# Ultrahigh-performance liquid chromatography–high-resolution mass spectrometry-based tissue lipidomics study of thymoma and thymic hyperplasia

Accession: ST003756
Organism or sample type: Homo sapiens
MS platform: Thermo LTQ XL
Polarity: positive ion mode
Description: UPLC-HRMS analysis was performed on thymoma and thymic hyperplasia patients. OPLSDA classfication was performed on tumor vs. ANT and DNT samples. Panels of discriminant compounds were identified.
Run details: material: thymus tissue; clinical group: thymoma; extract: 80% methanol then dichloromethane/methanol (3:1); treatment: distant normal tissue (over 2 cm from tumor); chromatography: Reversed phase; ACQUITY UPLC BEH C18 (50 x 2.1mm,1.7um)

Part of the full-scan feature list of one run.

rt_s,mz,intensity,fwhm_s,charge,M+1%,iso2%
57,531.273,3.5e4,10,1,37,-
57,384.337,1.7e4,18,-,-,-
57,557.503,1.7e4,6,-,-,-
57,242.248,1.0e4,10,-,-,-
57,271.275,9.9e3,6,-,-,-
58,480.308,5.4e4,6,1,17,-
58,463.378,3.5e4,6,1,24,-
58,423.306,3.2e4,22,-,-,-
58,446.419,2.9e4,7,1,22,-
58,374.303,2.8e4,7,-,-,-
58,370.404,2.5e4,6,-,-,-
58,503.333,2.4e4,6,-,-,-
59,316.231,5.5e4,6,1,8,-
59,312.363,3.5e4,6,-,-,-
59,443.333,1.8e4,6,-,-,-
59,459.307,1.7e4,6,-,-,-
59,184.170,1.5e4,14,-,-,-
59,370.331,9.9e3,8,-,-,-
59,485.358,9.6e3,8,-,-,-
59,650.438,9.3e3,6,-,-,-
60,601.334,5.9e4,6,1,20,-
60,328.321,5.3e4,6,1,17,-
60,618.360,4.9e4,7,1,26,-
60,480.343,4.1e4,6,1,18,-
60,364.215,2.8e4,8,1,22,-
60,628.498,1.8e4,7,1,28,-
60,548.370,1.8e4,7,-,-,-
60,619.498,1.3e4,6,1,41,-
60,533.430,1.3e4,7,-,-,-
60,415.280,1.1e4,4,-,-,-
60,245.227,1.1e4,9,-,-,-
60,777.546,1.1e4,5,-,-,-
60,558.506,1.0e4,6,-,-,-
61,263.237,6.7e4,6,-,-,-
61,581.500,5.9e4,6,1,24,-
61,583.323,3.7e4,6,1,39,-
61,333.300,2.2e4,6,-,-,-
61,661.544,1.4e4,6,-,-,-
61,554.175,1.0e4,6,-,-,-
62,617.597,6.5e4,8,1,46,-
62,526.313,5.4e4,7,1,24,-
62,584.472,2.5e4,8,1,31,-
62,672.523,1.8e4,8,-,-,-
62,510.354,1.7e4,6,-,-,-
62,530.405,1.6e4,6,-,-,-
62,377.211,1.3e4,5,-,-,-
62,402.402,9.3e3,6,-,-,-
63,408.293,1.1e5,6,1,13,-
63,280.257,4.4e4,9,1,20,-
63,376.318,1.9e4,9,-,-,-
63,456.289,1.6e4,8,-,-,-
63,370.368,1.6e4,6,-,-,-
63,733.518,1.5e4,6,2,51,-
63,711.503,1.3e4,6,-,-,-
63,325.321,1.2e4,8,-,-,-
63,547.518,1.1e4,5,-,-,-
63,755.530,1.0e4,4,2,59,-
63,454.388,6.7e4,6,1,15,-
63,482.360,4.2e4,7,1,25,-
63,464.313,3.7e4,6,1,21,-
63,540.446,3.5e4,7,1,28,-
63,172.116,2.9e4,6,-,-,-
63,314.342,2.1e4,7,-,-,-
63,280.253,1.6e4,5,-,-,-
63,689.490,1.5e4,5,2,68,-
63,294.279,1.4e4,6,-,-,-
63,667.478,1.2e4,5,-,-,-
63,281.273,1.2e4,7,-,-,-
63,125.107,9.6e3,25,-,-,-
64,237.092,7.2e4,7,-,-,-
64,452.394,5.5e4,6,1,16,-
64,177.034,5.0e4,6,-,-,-
64,496.420,4.4e4,6,1,24,-
64,508.375,2.8e4,7,-,-,-
64,311.014,2.5e4,23,-,-,-
64,268.264,1.3e4,6,-,-,-
64,645.465,1.2e4,6,2,68,-
64,877.090,1.1e4,6,-,-,-
64,517.348,9.4e3,4,-,-,-
65,270.316,1.1e5,6,1,9,-
65,623.451,1.1e4,4,-,-,-
66,511.520,1.1e5,4,-,-,-
66,408.368,4.0e4,8,-,-,-
66,326.305,2.9e4,6,1,22,-
66,372.347,2.1e4,7,-,-,-
67,330.246,8.2e4,7,1,15,-
67,583.515,1.2e4,4,-,-,-
67,639.561,1.0e4,4,-,-,-
68,273.291,3.9e4,11,-,-,-
68,565.403,2.9e4,15,-,-,-
68,480.403,1.4e4,8,-,-,-
68,122.125,1.2e4,11,-,-,-
68,851.292,1.1e4,4,-,-,-
68,407.338,9.4e3,10,-,-,-
69,563.526,7.2e4,9,1,40,18
69,563.519,3.7e4,5,1,46,-
69,384.341,2.7e4,9,-,-,-
69,398.435,2.3e4,8,1,38,-
69,338.333,2.0e4,8,-,-,-
69,722.152,1.9e4,5,2,82,-
